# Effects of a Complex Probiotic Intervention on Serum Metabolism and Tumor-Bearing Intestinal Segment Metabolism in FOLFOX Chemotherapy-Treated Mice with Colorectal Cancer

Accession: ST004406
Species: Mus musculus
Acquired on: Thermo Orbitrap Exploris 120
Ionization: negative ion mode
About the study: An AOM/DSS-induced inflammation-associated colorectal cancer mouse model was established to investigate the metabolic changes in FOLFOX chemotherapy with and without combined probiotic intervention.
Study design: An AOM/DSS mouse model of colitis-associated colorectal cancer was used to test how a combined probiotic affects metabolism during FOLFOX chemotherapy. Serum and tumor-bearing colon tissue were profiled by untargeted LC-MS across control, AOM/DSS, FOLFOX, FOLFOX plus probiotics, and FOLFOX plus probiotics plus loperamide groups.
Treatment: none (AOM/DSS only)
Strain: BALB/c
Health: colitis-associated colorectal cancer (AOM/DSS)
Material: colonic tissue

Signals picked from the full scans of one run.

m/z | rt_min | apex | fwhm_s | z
611.173 | 3.69 | 2.0e5 | 3 | -
192.988 | 3.69 | 2.0e5 | 4 | -
714.236 | 3.69 | 1.6e5 | 4 | -
257.042 | 3.69 | 1.4e5 | 3 | -
673.171 | 3.69 | 1.4e5 | 3 | -
388.147 | 3.69 | 1.3e5 | 4 | -
492.100 | 3.69 | 1.2e5 | 3 | -
125.900 | 3.69 | 1.0e5 | 52 | -
818.282 | 3.70 | 3.9e5 | 3 | -
541.191 | 3.70 | 2.8e5 | 3 | -
123.902 | 3.70 | 2.4e5 | 43 | -
195.050 | 3.70 | 2.3e5 | 9 | -
361.136 | 3.70 | 1.5e5 | 3 | -
882.273 | 3.70 | 1.3e5 | 3 | -
820.276 | 3.70 | 1.3e5 | 3 | -
715.229 | 3.70 | 1.0e5 | 3 | -
284.089 | 3.71 | 5.5e5 | 3 | -
396.081 | 3.71 | 5.0e5 | 3 | -
623.194 | 3.71 | 3.3e5 | 3 | -
458.125 | 3.71 | 2.8e5 | 4 | -
274.990 | 3.71 | 2.5e5 | 5 | -
563.173 | 3.71 | 2.4e5 | 3 | -
354.071 | 3.71 | 2.4e5 | 5 | -
130.050 | 3.71 | 1.9e5 | 3 | -
474.104 | 3.71 | 1.9e5 | 4 | -
401.092 | 3.71 | 1.7e5 | 4 | -
152.995 | 3.71 | 1.6e5 | 6 | -
114.019 | 3.71 | 1.6e5 | 6 | -
436.074 | 3.71 | 1.4e5 | 5 | -
625.173 | 3.71 | 1.3e5 | 3 | 1
180.054 | 3.71 | 1.3e5 | 3 | -
413.289 | 3.71 | 1.1e5 | 147 | -
119.016 | 3.71 | 8.9e4 | 30 | -
138.980 | 3.71 | 8.5e4 | 4 | -
272.085 | 3.71 | 8.4e4 | 10 | -
147.029 | 3.72 | 4.3e5 | 5 | -
160.024 | 3.72 | 3.4e5 | 3 | -
305.074 | 3.72 | 2.4e5 | 3 | -
78.959 | 3.72 | 1.9e5 | 6 | -
384.102 | 3.72 | 1.5e5 | 3 | -
220.982 | 3.72 | 1.4e5 | 5 | -
85.029 | 3.72 | 8.9e4 | 7 | -
224.068 | 3.72 | 8.9e4 | 3 | -
231.061 | 3.72 | 8.0e4 | 6 | -
553.152 | 3.73 | 6.3e5 | 3 | -
457.134 | 3.73 | 6.3e5 | 5 | -
217.046 | 3.73 | 3.2e5 | 2 | -
431.142 | 3.73 | 2.8e5 | 5 | -
507.132 | 3.73 | 2.2e5 | 3 | -
513.146 | 3.73 | 1.1e5 | 3 | -
294.178 | 3.73 | 9.0e4 | 31 | -
523.106 | 3.73 | 8.9e4 | 4 | -
539.136 | 3.73 | 8.3e4 | 5 | -
378.053 | 3.74 | 7.3e5 | 4 | 1
403.147 | 3.74 | 6.3e5 | 4 | 1
425.129 | 3.74 | 4.7e5 | 4 | 1
236.029 | 3.74 | 3.9e5 | 4 | -
409.161 | 3.74 | 3.3e5 | 3 | -
640.184 | 3.74 | 3.1e5 | 3 | -
666.141 | 3.74 | 2.9e5 | 3 | -
135.980 | 3.74 | 2.8e5 | 4 | -
533.088 | 3.74 | 2.5e5 | 3 | 1
688.122 | 3.74 | 2.4e5 | 3 | -
312.025 | 3.74 | 2.1e5 | 4 | -
646.199 | 3.74 | 1.7e5 | 2 | -
556.128 | 3.74 | 1.6e5 | 3 | -
394.028 | 3.74 | 1.6e5 | 4 | -
460.058 | 3.74 | 1.6e5 | 5 | -
549.061 | 3.74 | 1.2e5 | 3 | -
318.032 | 3.74 | 1.1e5 | 3 | -
556.162 | 3.74 | 1.0e5 | 3 | -
441.103 | 3.74 | 8.3e4 | 3 | -
215.066 | 3.74 | 8.2e4 | 3 | -
389.096 | 3.76 | 1.1e6 | 3 | 1
405.064 | 3.76 | 9.3e5 | 3 | 1
128.035 | 3.76 | 7.1e5 | 5 | -
411.078 | 3.76 | 4.7e5 | 3 | -
620.120 | 3.76 | 3.8e5 | 3 | -
151.056 | 3.76 | 3.4e5 | 4 | -
399.057 | 3.76 | 3.1e5 | 3 | -
574.100 | 3.76 | 3.0e5 | 3 | -
467.058 | 3.76 | 2.6e5 | 3 | -
468.060 | 3.76 | 2.4e5 | 3 | -
421.038 | 3.76 | 2.3e5 | 3 | 1
536.062 | 3.76 | 2.1e5 | 3 | -
107.066 | 3.76 | 2.1e5 | 4 | -
642.103 | 3.76 | 2.1e5 | 3 | -
227.043 | 3.76 | 2.0e5 | 4 | -
552.118 | 3.76 | 2.0e5 | 3 | -
487.068 | 3.76 | 1.9e5 | 4 | -
558.132 | 3.76 | 1.9e5 | 3 | -
626.133 | 3.76 | 1.8e5 | 3 | -
334.006 | 3.76 | 1.7e5 | 3 | -
427.052 | 3.76 | 1.3e5 | 3 | -
361.100 | 3.76 | 1.3e5 | 3 | -
636.093 | 3.76 | 1.1e5 | 3 | -
590.073 | 3.76 | 1.1e5 | 3 | -
602.095 | 3.76 | 1.1e5 | 3 | -
493.082 | 3.76 | 1.0e5 | 3 | -
594.164 | 3.76 | 9.9e4 | 3 | -
